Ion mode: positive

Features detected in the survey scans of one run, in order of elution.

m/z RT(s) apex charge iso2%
156.992 819 1.0e1 - -
541.191 819 9.0e0 - -
149.996 819 6.5e0 - -
639.168 819 7.1e0 - -
145.962 820 2.5e1 - -
245.885 820 2.4e1 - -
447.257 820 2.0e1 - -
201.014 820 6.0e0 - -
114.975 820 5.5e0 - -
142.999 820 2.0e1 - -
137.969 820 1.0e1 - -
100.962 820 1.0e1 - -
110.022 821 2.2e1 - -
101.513 821 1.4e1 - -
100.016 821 2.0e1 - -
144.987 822 1.9e1 - -
112.973 822 6.8e0 - -
101.965 822 5.1e0 - -
154.972 823 1.6e1 - -
505.262 823 1.0e1 - -
465.273 823 1.8e1 - -
157.003 823 9.1e0 - -
110.961 823 4.1e0 - -
111.974 823 4.1e0 - -
112.522 824 3.6e1 - -
141.964 824 3.8e1 - -
245.887 824 1.7e1 - -
186.983 825 3.5e1 - -
113.518 825 5.1e0 - -
256.932 825 1.1e1 - -
101.074 826 1.8e1 - -
158.964 826 1.3e1 - -
130.972 826 5.2e0 - -
795.556 827 9.1e0 - -
113.968 828 1.9e1 - -
100.017 828 1.8e1 - -
138.981 828 1.5e1 - -
144.994 828 1.5e1 - -
114.019 828 1.1e1 - -
115.972 829 3.5e1 - -
313.917 829 7.1e0 - -
159.978 829 5.1e0 - -
702.538 829 1.0e1 - -
570.469 829 7.1e0 - -
429.328 830 7.1e0 - -
575.422 830 5.1e0 - -
110.025 831 2.3e1 - -
145.963 831 1.6e1 - -
101.512 831 1.1e1 - -
102.089 831 9.1e0 - -
443.343 831 5.1e0 - -
115.969 832 2.8e1 - -
112.523 832 2.6e1 - -
286.917 832 9.2e0 - -
146.991 832 6.1e0 - -
157.005 832 1.0e1 - -
153.962 832 8.1e0 - -
245.889 833 2.5e1 - -
165.990 833 1.7e1 - -
101.072 833 1.6e1 - -
137.971 833 1.4e1 - -
284.921 834 2.7e1 - -
110.021 834 2.5e1 - -
100.014 834 2.2e1 - -
112.969 834 8.1e0 - -
111.918 834 5.1e0 - -
101.014 835 1.4e1 - -
188.980 835 7.1e0 - -
291.902 835 9.1e0 - -
102.135 836 8.1e0 - -
185.990 837 1.1e1 - -
178.998 837 1.1e1 - -
141.991 837 3.2e1 - -
100.960 837 7.7e0 - -
592.598 837 6.1e0 - -
619.444 838 1.2e1 - -
154.973 838 1.2e1 - -
241.897 839 2.1e1 - -
244.897 839 1.1e1 - -
834.626 839 5.1e0 - -
286.926 840 1.2e1 - -
466.447 840 9.8e0 - -
839.603 840 4.1e0 - -
614.499 840 1.4e1 - -
101.971 840 6.1e0 - -
141.992 841 4.3e1 - -
115.971 841 2.7e1 - -
138.982 841 1.5e1 - -
140.970 842 1.2e1 - -
153.965 842 1.1e1 - -
215.895 842 5.1e0 - -
142.994 842 2.0e1 - -
137.973 842 1.1e1 - -
570.465 843 2.0e1 - -
165.997 843 1.6e1 - -
125.973 843 1.2e1 - -
101.012 843 1.0e1 - -
550.555 843 7.1e0 - -
112.522 843 3.1e1 - -
101.514 843 1.5e1 - -
144.992 843 1.5e1 - -
182.972 844 4.3e1 - -
124.962 844 6.1e0 - -
114.019 845 1.3e1 - -
100.016 845 2.0e1 - -
224.001 846 3.1e1 - -
111.981 846 5.7e0 - -
186.992 846 2.7e1 - -
137.968 846 1.2e1 - -
567.596 846 6.1e0 - -
113.970 847 1.7e1 - -
146.989 848 1.0e1 - -
179.003 848 6.1e0 - -
155.000 848 8.3e0 - -
147.955 849 7.1e0 - -
596.626 849 5.7e0 - -
426.422 849 5.1e0 - -
312.287 849 4.1e0 - -
140.999 849 3.4e1 - -
245.891 849 2.1e1 - -
142.994 849 2.0e1 - -
313.910 849 1.3e1 - -
707.511 849 9.1e0 - -
566.574 849 9.1e0 - -
241.895 850 2.3e1 - -
158.965 850 9.1e0 - -
180.990 851 5.1e0 - -
182.197 851 8.4e0 - -
270.105 852 2.7e1 - -
505.260 852 2.0e1 - -
117.964 852 1.7e1 - -
141.964 852 3.9e1 - -
539.206 852 2.5e1 - -
101.075 852 2.5e1 - -
113.970 852 1.9e1 - -
271.100 852 1.3e1 - -
137.970 852 1.1e1 - -
570.466 853 1.6e1 - -
443.344 853 1.4e1 - -
101.014 853 1.2e1 - -
125.975 853 9.1e0 - -
102.129 853 9.1e0 - -
223.995 853 2.4e1 - -
102.087 853 8.4e0 - -
186.985 854 3.0e1 - -
110.021 854 2.1e1 - -
270.605 854 1.2e1 - -
195.994 854 5.1e0 - -
311.266 855 2.4e1 - -
142.997 855 2.1e1 - -
540.562 855 9.1e0 - -
102.511 855 6.1e0 - -
115.969 855 3.0e1 - -
284.920 855 3.0e1 - -
570.482 855 1.8e1 - -
448.268 855 1.7e1 - -
539.202 856 2.9e1 - -
144.987 856 1.6e1 - -
524.538 856 6.1e0 - -
138.982 856 1.5e1 - -
575.410 857 9.1e0 - -
145.962 857 2.6e1 - -
185.993 857 8.1e0 - -
338.352 857 8.1e0 - -
100.963 858 1.4e1 - -
101.970 858 7.1e0 - -
624.652 858 6.3e0 - -
111.975 858 5.5e0 - -
110.024 858 1.8e1 - -
570.450 858 1.5e1 - -
478.450 858 1.0e1 - -
182.968 859 4.4e1 - -
112.521 859 3.2e1 1 -
594.593 859 6.1e0 - -
182.199 859 5.1e0 - -
183.963 860 7.3e0 - -
620.622 860 1.1e1 - -
125.972 861 1.1e1 - -
702.542 861 8.1e0 - -
225.003 861 6.9e0 - -
523.503 861 4.1e0 - -
165.993 862 2.3e1 - -
101.016 862 1.2e1 - -
140.961 862 9.3e0 - -
505.275 862 2.0e1 - -
138.981 862 1.6e1 - -
101.513 862 1.2e1 - -
291.893 862 9.1e0 - -
648.655 862 8.1e0 - -
534.529 862 7.1e0 - -
286.910 863 1.2e1 - -
102.130 863 1.2e1 - -
650.670 863 9.1e0 - -
141.004 863 3.6e1 - -
182.194 863 1.0e1 - -
241.898 864 2.5e1 - -
137.973 864 8.6e0 - -
541.210 864 2.2e1 - -
244.906 864 1.2e1 - -
110.946 864 6.5e0 - -
113.969 865 1.0e1 - -
623.663 865 6.9e0 - -
142.994 866 2.5e1 - -
539.210 866 1.9e1 - -
224.997 866 9.1e0 - -
215.892 866 9.1e0 - -
290.611 866 8.1e0 - -
144.994 866 1.5e1 - -
102.092 866 9.1e0 - -
101.509 866 9.1e0 - -
572.540 866 9.1e0 - -
611.635 867 7.1e0 - -
145.959 867 2.8e1 - -
606.594 867 9.1e0 - -
408.387 867 7.1e0 - -
113.517 867 4.1e0 - -
138.981 868 1.4e1 - -
161.980 868 8.1e0 - -
483.297 868 8.1e0 - -
102.515 868 7.1e0 - -
100.962 868 5.1e0 - -
466.287 868 2.6e1 - -
270.107 868 1.7e1 - -
506.246 868 7.1e0 - -
146.990 869 1.0e1 - -
532.527 869 4.3e0 - -
284.921 869 2.5e1 - -
113.972 869 1.4e1 - -
313.283 870 3.5e1 - -
186.990 870 3.5e1 - -
165.996 870 1.5e1 - -
567.577 870 8.1e0 - -
112.522 870 3.2e1 - -
102.133 870 1.3e1 - -
556.583 870 1.0e1 - -
154.965 870 9.9e0 - -
467.270 871 1.4e1 - -
112.971 871 7.5e0 - -
103.959 871 5.1e0 - -
144.988 871 2.3e1 - -
453.804 871 5.7e0 - -
101.513 872 1.5e1 - -
137.971 872 5.1e0 - -
687.658 872 4.1e0 - -
100.017 873 1.8e1 - -
590.566 873 1.1e1 - -
112.964 873 6.3e0 - -
160.986 873 4.7e0 - -
551.545 873 1.0e1 - -
604.614 873 1.0e1 - -
111.125 873 4.1e0 - -
102.091 874 1.0e1 - -
113.967 874 1.2e1 - -
594.593 874 1.1e1 - -
579.570 875 7.5e0 - -
660.668 875 7.1e0 - -
141.965 875 2.5e1 - -
592.605 875 1.2e1 - -
507.282 875 1.2e1 - -
584.511 875 9.1e0 - -
165.994 876 2.0e1 - -
271.106 876 1.4e1 - -
532.494 876 1.1e1 - -
313.288 876 3.8e1 - -
562.553 876 1.5e1 - -
158.976 876 8.1e0 - -
591.577 877 6.1e0 - -
510.496 877 1.4e1 - -
156.996 877 1.1e1 - -
522.517 877 1.1e1 - -
140.999 878 4.4e1 - -
186.992 878 3.4e1 - -
566.583 878 1.4e1 - -
564.558 878 1.1e1 - -
468.467 878 1.1e1 - -
223.996 878 2.9e1 - -
616.595 878 9.8e0 - -
600.563 878 7.1e0 - -
321.192 878 5.1e0 - -
138.981 879 1.5e1 - -
101.512 879 1.0e1 - -
659.300 880 2.0e1 - -
594.601 880 1.7e1 - -
658.636 880 6.1e0 - -
245.887 880 3.0e1 - -
145.959 880 2.6e1 - -
550.538 880 1.2e1 - -
492.478 880 9.8e0 - -
591.577 880 6.1e0 - -
659.316 881 2.3e1 - -
494.493 881 1.9e1 - -
114.019 881 1.1e1 - -
526.541 881 9.1e0 - -
524.509 881 1.3e1 - -
224.998 881 1.0e1 - -
607.603 881 9.3e0 - -
388.152 881 8.5e0 - -
578.213 881 5.1e0 - -
241.893 882 2.5e1 - -
215.899 882 5.1e0 - -
284.917 882 3.3e1 - -
466.444 882 1.7e1 - -
552.558 882 1.5e1 - -
452.427 882 1.3e1 - -
100.966 882 9.1e0 - -
103.961 882 5.2e0 - -
469.494 882 4.1e0 - -
149.033 883 9.1e0 - -
113.522 883 5.1e0 - -
144.990 883 2.0e1 - -
311.273 883 1.4e1 - -
109.529 883 4.1e0 - -
467.302 884 5.1e0 - -
584.584 884 1.1e1 - -
125.980 885 1.3e1 - -
137.971 885 1.2e1 - -
662.663 885 1.0e1 1 -
156.993 885 8.1e0 - -
101.968 885 8.1e0 - -
142.994 886 2.3e1 - -
454.433 886 1.0e1 - -
224.991 886 7.1e0 - -
544.486 886 6.1e0 - -
161.974 886 6.1e0 - -
552.568 887 1.7e1 - -
505.251 887 1.5e1 - -
245.889 888 3.2e1 - -
578.573 888 1.6e1 - -
179.005 888 6.2e0 - -
128.035 888 4.6e0 - -
580.599 888 2.1e1 - -
674.677 888 1.9e1 - -
521.502 888 1.4e1 - -
391.277 888 1.2e1 - -
628.563 888 8.1e0 - -
285.925 888 8.1e0 - -
590.574 889 1.9e1 - -
494.819 889 9.1e0 - -
113.973 889 9.1e0 - -
291.889 889 8.1e0 - -
619.624 889 7.1e0 - -
160.984 889 7.1e0 - -
682.627 889 5.7e0 - -
113.519 889 5.1e0 - -
508.499 889 2.3e1 - -
562.544 889 2.2e1 - -
522.513 889 2.1e1 - -
632.628 889 1.3e1 - -
558.509 889 7.1e0 - -
286.910 890 1.8e1 - -
447.261 890 2.5e1 - -
624.661 890 1.6e1 - -
652.685 890 7.1e0 - -
458.487 890 4.2e0 - -
506.479 891 2.0e1 - -
288.914 891 8.1e0 - -
282.289 891 3.7e1 - -
622.636 891 1.9e1 - -
594.596 891 1.6e1 - -
476.446 891 1.2e1 - -
490.445 891 8.1e0 - -
690.696 891 8.0e0 - -
552.560 892 2.8e1 - -
241.890 892 2.3e1 - -
536.534 892 2.2e1 - -
521.490 892 9.6e0 - -
496.484 892 2.4e1 - -
137.976 892 1.7e1 - -
648.661 892 1.7e1 - -
546.518 892 1.6e1 - -
566.579 893 2.1e1 - -
534.524 893 2.0e1 - -
494.493 893 2.0e1 - -
101.075 893 3.9e1 - -
522.506 893 2.2e1 - -
470.489 893 1.0e1 - -
575.543 893 8.1e0 - -
561.540 893 8.1e0 - -
671.651 893 4.1e0 - -
284.921 894 4.2e1 - -
495.470 894 9.1e0 - -
291.902 894 7.1e0 - -
165.995 894 3.0e1 - -
141.962 894 2.6e1 - -
256.921 894 1.7e1 - -
618.610 894 1.6e1 - -
662.687 894 1.6e1 - -
624.645 894 1.2e1 - -
125.977 894 1.2e1 - -
313.912 895 2.3e1 - -
616.600 895 1.6e1 - -
182.197 895 1.0e1 - -
109.523 895 6.0e0 - -
142.994 896 2.5e1 - -
102.133 896 1.9e1 - -
518.480 896 1.5e1 - -
658.645 896 1.3e1 - -
530.502 896 1.1e1 - -
602.563 896 1.2e1 - -
609.628 896 1.1e1 - -
